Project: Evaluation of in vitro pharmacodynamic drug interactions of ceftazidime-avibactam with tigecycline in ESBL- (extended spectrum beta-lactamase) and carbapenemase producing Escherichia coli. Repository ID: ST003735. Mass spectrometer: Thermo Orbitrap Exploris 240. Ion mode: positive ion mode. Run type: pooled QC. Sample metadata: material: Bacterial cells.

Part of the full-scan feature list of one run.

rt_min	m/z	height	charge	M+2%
1.83	604.3368	2.1e6	1	-
1.83	192.1019	1.5e6	-	-
1.83	419.1812	1.0e6	1	-
1.83	516.3390	7.3e5	-	-
1.83	483.2600	6.2e5	-	-
1.84	360.1587	5.7e6	1	5
1.84	90.0549	3.0e6	-	-
1.84	179.1179	1.4e6	-	-
1.84	459.2600	1.4e6	-	-
1.84	245.1942	1.3e6	-	-
1.84	602.2851	1.1e6	1	-
1.84	610.3012	5.9e5	-	-
1.86	272.1604	3.1e6	1	-
1.86	489.2740	1.7e6	1	-
1.86	122.0730	1.5e6	-	-
1.86	167.1178	1.0e6	-	-
1.86	218.1022	9.1e5	-	-
1.86	756.5225	8.6e5	-	-
1.86	315.2106	6.8e5	-	-
1.86	125.1072	6.8e5	-	-
1.86	350.2069	6.8e5	-	-
1.88	137.1072	2.6e6	-	-
1.88	101.1072	2.0e6	-	-
1.88	149.1072	1.5e6	-	-
1.88	352.1325	6.6e5	-	-
1.89	768.5221	1.8e6	-	-
1.89	195.0764	1.7e6	-	-
1.89	212.1030	1.2e6	-	-
1.89	378.1480	8.2e5	-	-
1.91	473.2757	2.6e6	1	-
1.91	463.2890	2.4e6	1	-
1.91	317.1342	2.1e6	1	-
1.91	323.1389	1.8e6	-	-
1.91	510.3283	1.8e6	-	-
1.91	487.3125	1.4e6	1	-
1.91	479.2630	1.1e6	1	-
1.91	691.4502	9.9e5	1	-
1.91	492.2897	8.4e5	-	-
1.91	400.2554	8.2e5	-	-
1.91	564.3024	7.5e5	-	-
1.91	434.2395	6.6e5	-	-
1.92	320.1240	5.8e6	1	-
1.92	122.0963	5.1e6	-	-
1.92	105.0698	4.8e6	1	-
1.92	302.1134	2.3e6	1	-
1.92	582.3129	1.1e6	1	-
1.94	399.2601	1.2e6	1	-
1.94	473.2967	1.0e6	1	-
1.94	471.2812	8.6e5	-	-
1.94	198.1317	6.3e5	-	-
1.95	340.1866	4.4e6	1	-
1.95	227.1027	4.1e6	-	-
1.95	378.2386	1.4e6	-	-
1.95	507.2424	1.1e6	-	-
1.95	374.2286	1.1e6	1	-
1.95	590.3300	1.1e6	1	-
1.95	785.5567	6.7e5	-	-
1.95	503.2166	6.1e5	-	-
1.97	245.1496	5.9e6	1	8
1.97	584.3649	4.9e6	1	-
1.97	782.5377	2.0e6	-	-
1.97	470.2971	1.2e6	1	-
1.97	519.2448	8.6e5	-	-
1.97	201.1597	7.9e5	-	-
1.97	558.3494	6.4e5	-	-
1.98	471.2448	2.8e6	1	-
1.98	175.0865	6.7e5	-	-
1.98	410.1709	6.5e5	-	-
2.00	120.0654	3.5e6	-	-
2.00	120.0807	1.7e6	-	-
2.00	106.0498	1.6e6	-	-
2.00	305.1705	9.3e5	-	-
2.00	586.4164	6.6e5	-	-
2.01	681.4173	9.8e5	-	-
2.03	321.1115	7.6e5	-	-
2.03	365.2067	6.3e5	-	-
2.05	671.4697	4.7e6	1	-
2.05	120.0807	1.9e6	-	-
2.05	314.1711	1.3e6	-	-
2.05	97.0759	1.1e6	-	-
2.05	226.1186	9.9e5	-	-
2.05	587.3845	8.9e5	-	-
2.05	675.4642	8.4e5	-	-
2.05	390.1768	8.3e5	-	-
2.05	113.1072	7.0e5	-	-
2.06	594.3969	6.6e6	1	-
2.06	659.4697	5.2e6	1	10
2.06	440.1814	1.7e6	-	-
2.06	622.4167	1.6e6	-	-
2.06	273.1268	1.4e6	-	-
2.06	719.4691	1.3e6	1	-
2.06	298.1760	1.3e6	-	-
2.06	251.1414	9.5e5	-	-
2.06	339.1663	9.1e5	-	-
2.06	344.2721	8.3e5	-	-
2.06	585.4330	6.8e5	-	-
2.06	76.3894	6.6e5	-	-
2.06	303.1548	6.5e5	-	-
2.08	366.2360	3.7e6	1	-
2.08	86.0948	2.9e6	-	-
2.08	323.1389	1.9e6	1	-
2.08	725.4562	8.6e5	1	-
2.09	199.1804	7.5e6	-	-
2.09	686.4885	7.3e6	-	-
2.09	588.4325	5.7e6	1	-
2.09	574.4173	4.4e6	1	-
2.09	709.4825	3.4e6	1	-
2.09	382.2101	3.2e6	1	-
2.09	293.1130	2.9e6	1	-
2.09	345.2515	2.6e6	-	-
2.09	371.2074	7.5e5	-	-
2.09	606.3868	7.1e5	1	-
2.09	86.0642	6.9e5	-	-
2.09	443.2498	6.8e5	-	-
2.11	165.1021	1.5e6	-	-
2.11	216.1423	9.0e5	-	-
2.12	213.1597	6.6e6	1	-
2.12	185.1648	3.2e6	1	-
2.12	130.0861	1.2e6	-	-
2.12	102.0549	1.1e6	-	-
2.12	123.0844	6.8e5	-	-
2.14	170.0811	1.5e6	-	-
2.14	212.1029	1.2e6	-	-
2.14	200.1838	8.8e5	-	-
2.14	247.1111	7.6e5	-	-
2.14	326.2436	7.3e5	-	-
2.14	269.1858	6.0e5	-	-
2.15	342.2276	1.4e6	-	-
2.15	707.4669	1.2e6	1	-
2.15	76.0392	8.7e5	-	-
2.15	369.2132	8.5e5	-	-
2.15	346.1432	7.3e5	-	-
2.15	342.2189	6.8e5	-	-
2.17	392.1815	3.3e6	1	-
2.17	344.2433	3.0e6	-	-
2.17	130.0498	2.0e6	-	-
2.17	419.1811	1.2e6	1	-
2.17	380.1945	1.1e6	-	-
2.18	364.2204	1.7e6	1	-
2.18	231.1623	1.4e6	-	-
2.18	228.4183	6.8e5	-	-
2.20	343.2358	2.5e6	-	-
2.20	70.0639	2.4e6	1	-
2.20	102.1025	1.4e6	-	-
2.20	279.1338	9.7e5	-	-
2.21	211.1441	2.6e6	-	-
2.21	183.1492	1.6e6	-	-
2.21	277.1219	1.5e6	-	-
2.21	456.2339	1.4e6	-	-
2.21	231.1762	1.2e6	-	-
2.21	705.4517	7.1e5	1	-
2.23	669.4539	3.9e6	1	-
2.23	657.4539	3.6e6	1	-
2.23	592.3813	1.8e6	1	-
2.23	712.4116	8.0e5	1	-
2.23	279.1587	7.6e5	-	-
2.23	309.1807	6.6e5	-	-
2.23	347.1598	6.1e5	-	-
2.25	408.2491	2.5e6	1	-
2.25	306.1446	1.7e6	1	-
2.25	570.3856	1.6e6	1	-
2.25	649.3435	1.5e6	1	-
2.25	601.3438	1.3e6	-	-
2.25	123.0916	1.2e6	-	-
2.25	219.0797	1.1e6	-	-
2.25	323.1389	1.1e6	-	-
2.25	303.1701	7.1e5	-	-
2.25	647.3753	6.5e5	-	-
2.26	371.1812	7.5e6	1	-
2.26	289.1545	4.5e6	1	-
2.26	120.0807	3.5e6	1	-
2.26	215.1025	1.4e6	-	-
2.26	780.5222	8.0e5	-	-
2.26	280.1675	7.5e5	-	-
2.26	171.0764	7.3e5	-	-
2.28	271.1652	1.2e6	-	-
2.28	231.1791	1.1e6	-	-
2.28	135.0916	1.0e6	-	-
2.28	594.3843	6.9e5	1	-
2.28	362.2107	6.4e5	-	-
2.29	482.2971	1.7e6	1	-
2.29	231.1625	1.5e6	-	-
2.29	251.1413	1.3e6	-	-
2.29	410.1709	1.2e6	1	-
2.29	289.1393	1.1e6	-	-
2.31	768.5220	1.0e6	1	-
2.31	144.0654	6.9e5	-	-
2.32	300.1552	1.9e6	1	-
2.34	166.0862	5.6e6	-	-
2.34	514.3232	1.7e6	-	-
2.34	259.1288	7.9e5	-	-
2.35	377.1454	1.0e6	-	-
2.35	229.1468	7.0e5	-	-
2.37	139.0501	3.1e6	1	-
2.37	337.2233	8.7e5	-	-
2.37	677.4347	8.7e5	-	-
2.37	599.3281	7.7e5	-	-
2.37	374.1710	7.4e5	-	-
2.38	505.3018	6.6e6	1	-
2.38	754.5062	1.9e6	1	-
